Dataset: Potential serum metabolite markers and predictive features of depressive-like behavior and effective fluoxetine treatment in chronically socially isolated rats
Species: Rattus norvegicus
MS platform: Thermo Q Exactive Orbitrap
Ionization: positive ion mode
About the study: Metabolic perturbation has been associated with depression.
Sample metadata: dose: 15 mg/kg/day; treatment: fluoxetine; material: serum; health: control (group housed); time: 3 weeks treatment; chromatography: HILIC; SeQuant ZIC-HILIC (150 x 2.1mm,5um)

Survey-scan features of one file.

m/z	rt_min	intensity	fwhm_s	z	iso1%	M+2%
771.351	11.46	8.6e5	23	-	-	-
852.851	11.46	8.1e5	26	-	-	-
777.857	11.46	7.3e5	23	-	-	-
669.370	11.46	7.1e5	23	2	43	-
845.844	11.46	6.6e5	20	-	-	-
635.376	11.46	6.0e5	20	-	-	-
675.875	11.46	4.8e5	26	-	-	-
158.971	11.46	4.4e5	29	-	-	-
64.010	11.46	4.0e5	13	-	-	-
474.939	11.46	3.6e5	36	-	-	-
64.011	11.46	2.9e5	20	-	-	-
573.895	11.46	2.5e5	23	-	-	-
338.964	11.46	2.2e5	36	-	-	-
812.351	11.46	2.1e5	26	-	-	-
567.389	11.46	2.0e5	26	-	-	-
93.203	11.46	1.9e5	26	-	-	-
90.730	11.46	1.9e5	33	-	-	-
107.727	11.46	1.6e5	33	-	-	-
124.723	11.46	1.4e5	23	-	-	-
73.733	11.46	1.3e5	29	-	-	-
446.933	11.46	1.3e5	29	-	-	-
526.932	11.46	1.2e5	29	-	-	-
364.930	11.52	1.1e6	33	-	-	-
811.850	11.52	8.4e5	23	-	-	-
90.973	11.52	8.0e5	16	-	-	-
709.870	11.52	8.0e5	23	-	-	-
703.364	11.52	6.6e5	23	-	-	-
737.358	11.52	6.3e5	26	2	63	-
743.863	11.52	5.9e5	26	-	-	-
160.968	11.52	5.8e5	36	-	-	-
873.332	11.52	5.3e5	23	-	-	-
294.932	11.52	4.6e5	33	-	-	-
641.882	11.52	4.5e5	26	-	-	-
532.894	11.52	3.5e5	23	-	-	-
601.383	11.52	3.3e5	26	2	79	-
607.889	11.52	3.1e5	29	-	-	-
90.980	11.52	2.9e5	33	-	-	-
362.949	11.52	2.9e5	29	-	-	-
64.029	11.52	2.3e5	16	-	-	-
778.358	11.52	2.2e5	23	-	-	-
710.372	11.52	1.9e5	20	-	-	-
184.094	11.52	1.8e5	23	-	-	-
678.901	11.52	1.8e5	29	-	-	-
676.378	11.52	1.7e5	26	-	-	-
880.339	11.52	1.5e5	20	-	-	-
882.861	11.52	9.9e4	23	-	-	-
64.023	11.52	9.8e4	23	-	-	-
93.202	11.52	8.8e4	29	-	-	-
805.344	11.57	9.6e5	23	2	50	-
839.337	11.57	7.4e5	23	-	-	-
146.019	11.57	3.2e5	33	-	-	-
90.981	11.57	1.8e5	19	-	-	-
594.918	11.57	1.8e5	20	-	-	-
420.884	11.57	1.4e5	33	-	-	-
250.178	11.57	1.3e5	10	-	-	-
390.956	11.57	1.2e5	23	-	-	-
105.071	11.57	1.1e5	23	-	-	-
273.167	11.57	9.0e4	29	-	-	-
153.991	11.63	1.2e6	13	-	-	-
140.068	11.63	1.2e6	20	-	-	-
784.864	11.63	1.2e6	26	1	14	-
296.942	11.63	6.4e5	29	-	-	-
879.836	11.63	3.8e5	29	-	-	-
173.078	11.63	3.5e5	122	-	-	-
406.952	11.63	3.2e5	36	-	-	-
241.970	11.63	2.4e5	36	-	-	-
85.649	11.63	2.3e5	19	-	-	-
610.913	11.63	2.3e5	33	-	-	-
180.099	11.63	1.7e5	19	-	-	-
64.030	11.63	1.7e5	29	-	-	-
107.049	11.63	1.6e5	29	-	-	-
458.944	11.63	1.4e5	29	-	-	-
814.875	11.63	1.4e5	29	-	-	-
464.907	11.63	1.3e5	23	-	-	-
309.957	11.63	1.2e5	29	-	-	-
650.895	11.63	1.1e5	26	-	-	-
624.846	11.63	9.5e4	23	-	-	-
90.974	11.68	7.6e5	33	-	-	-
131.998	11.68	1.7e5	39	-	-	-
730.891	11.68	1.1e5	20	-	-	-
812.853	11.68	1.1e5	16	-	-	-
215.125	11.68	5.8e4	55	-	-	-
485.955	11.73	1.6e6	13	-	-	-
553.942	11.73	1.1e6	13	-	-	-
621.929	11.73	9.4e5	13	-	-	-
220.020	11.73	6.2e5	13	-	-	-
689.917	11.73	6.1e5	13	-	-	-
151.048	11.73	6.0e5	19	-	-	-
757.904	11.73	5.3e5	13	-	-	-
198.038	11.73	5.1e5	13	-	-	-
825.891	11.73	4.7e5	13	-	-	-
132.987	11.73	1.4e5	36	-	-	-
105.031	11.73	9.3e4	19	-	-	-
542.926	11.79	3.7e5	33	-	-	-
110.020	11.79	1.9e5	33	-	-	-
746.887	11.79	1.6e5	29	-	-	-
365.105	11.79	1.6e5	10	-	-	-
105.049	11.79	1.3e5	23	-	-	-
239.013	11.79	1.2e5	29	-	-	-
268.961	11.79	1.1e5	23	-	-	-
107.060	11.79	9.8e4	29	-	-	-
130.065	11.79	6.5e4	23	-	-	-
284.909	11.79	6.5e4	13	-	-	-
885.941	11.84	7.0e5	10	2	93	-
352.897	11.84	1.4e5	36	-	-	-
488.872	11.84	1.1e5	33	-	-	-
240.106	11.84	8.9e4	126	-	-	-
874.950	11.90	6.9e5	13	2	113	-
863.959	11.90	6.7e5	13	2	106	-
84.057	11.90	6.2e5	23	-	-	-
852.969	11.90	4.9e5	13	2	103	-
186.106	11.90	4.8e5	13	-	-	-
217.104	11.90	3.6e5	42	-	-	-
304.893	11.90	2.8e5	26	-	-	-
203.052	11.90	2.2e5	13	-	-	-
66.034	11.90	1.4e5	285	-	-	-
440.868	11.90	1.4e5	29	-	-	-
209.945	11.90	1.4e5	16	-	-	-
241.029	11.90	1.3e5	29	-	-	-
146.165	11.90	9.9e4	122	-	-	-
181.008	11.90	8.6e4	26	-	-	-
202.107	11.90	6.6e4	19	-	-	-
255.977	11.95	1.2e6	10	-	-	-
191.031	11.95	7.3e5	10	-	-	-
191.102	11.95	6.5e5	13	-	-	-
213.084	11.95	6.2e5	13	-	-	-
235.066	11.95	5.1e5	10	-	-	-
83.058	11.95	4.7e5	13	-	-	-
83.052	11.95	1.0e5	23	-	-	-
83.040	11.95	6.2e4	33	-	-	-
144.081	11.95	6.1e4	36	-	-	-
101.071	12.00	1.5e6	13	-	-	-
120.065	12.00	1.3e6	13	-	-	-
148.073	12.00	1.2e6	10	-	-	-
192.037	12.00	5.8e5	13	-	-	-
85.048	12.00	4.2e5	10	-	-	-
187.990	12.00	1.8e5	13	-	-	-
80.049	12.00	1.7e5	16	-	-	-
117.066	12.06	1.1e6	13	-	-	-
79.043	12.06	9.1e5	13	-	-	-
102.055	12.06	5.6e5	42	-	-	-
518.321	12.06	1.9e5	19	1	26	-
242.022	12.06	1.7e5	19	-	-	-
268.982	12.06	1.7e5	16	-	-	-
542.321	12.06	1.2e5	19	-	-	-
175.107	12.06	9.8e4	36	-	-	-
77.036	12.06	8.0e4	10	-	-	-
133.032	12.06	5.7e4	86	-	-	-
304.100	12.06	5.6e4	26	-	-	-
126.022	12.11	1.0e5	46	-	-	-
83.058	12.17	4.5e5	26	-	-	-
158.117	12.17	3.4e5	82	-	-	-
74.024	12.17	3.4e5	16	-	-	-
106.053	12.17	2.3e5	16	-	-	-
218.001	12.17	1.5e5	13	-	-	-
138.055	12.17	1.4e5	19	-	-	-
544.339	12.17	1.0e5	86	-	-	-
156.042	12.17	7.9e4	79	-	-	-
299.182	12.17	6.6e4	59	-	-	-
780.548	12.17	5.8e4	19	-	-	-
60.081	12.17	5.7e4	132	-	-	-
115.069	12.17	4.8e4	59	-	-	-
566.320	12.17	4.3e4	13	-	-	-
75.063	12.17	4.1e4	56	-	-	-
368.424	12.17	2.6e4	33	-	-	-
120.065	12.22	1.4e6	46	-	-	-
132.077	12.22	1.0e6	13	-	-	-
150.076	12.22	9.4e5	10	-	-	-
144.102	12.22	8.8e5	62	1	8	-
116.034	12.22	8.3e5	13	-	-	-
127.086	12.22	7.9e5	13	-	-	-
88.076	12.22	6.1e5	23	-	-	-
277.038	12.22	3.9e5	13	-	-	-
304.048	12.22	3.8e5	13	-	-	-
165.088	12.22	3.8e5	13	-	-	-
234.082	12.22	3.4e5	13	-	-	-
166.086	12.22	3.4e5	162	1	14	-
107.047	12.22	3.3e5	13	-	-	-
496.339	12.22	2.7e5	82	-	-	-
154.020	12.22	2.3e5	13	-	-	-
203.102	12.22	2.1e5	13	-	-	-
113.105	12.22	1.7e5	13	-	-	-
70.029	12.22	1.6e5	13	-	-	-
189.087	12.22	1.6e5	16	-	-	-
176.103	12.22	1.5e5	13	-	-	-
200.995	12.22	1.4e5	10	-	-	-
336.191	12.22	1.2e5	13	-	-	-
282.118	12.22	1.1e5	29	-	-	-
124.089	12.22	1.1e5	16	-	-	-
274.089	12.22	9.6e4	16	-	-	-
76.076	12.22	8.7e4	113	-	-	-
228.006	12.22	8.7e4	10	-	-	-
251.100	12.22	8.2e4	42	-	-	-
157.097	12.22	8.2e4	66	-	-	-
156.076	12.22	5.4e4	13	-	-	-
521.341	12.22	4.6e4	53	-	-	-
134.081	12.22	4.5e4	16	-	-	-
146.060	12.22	4.5e4	282	-	-	-
342.336	12.22	4.3e4	82	-	-	-
223.106	12.22	4.0e4	93	-	-	-
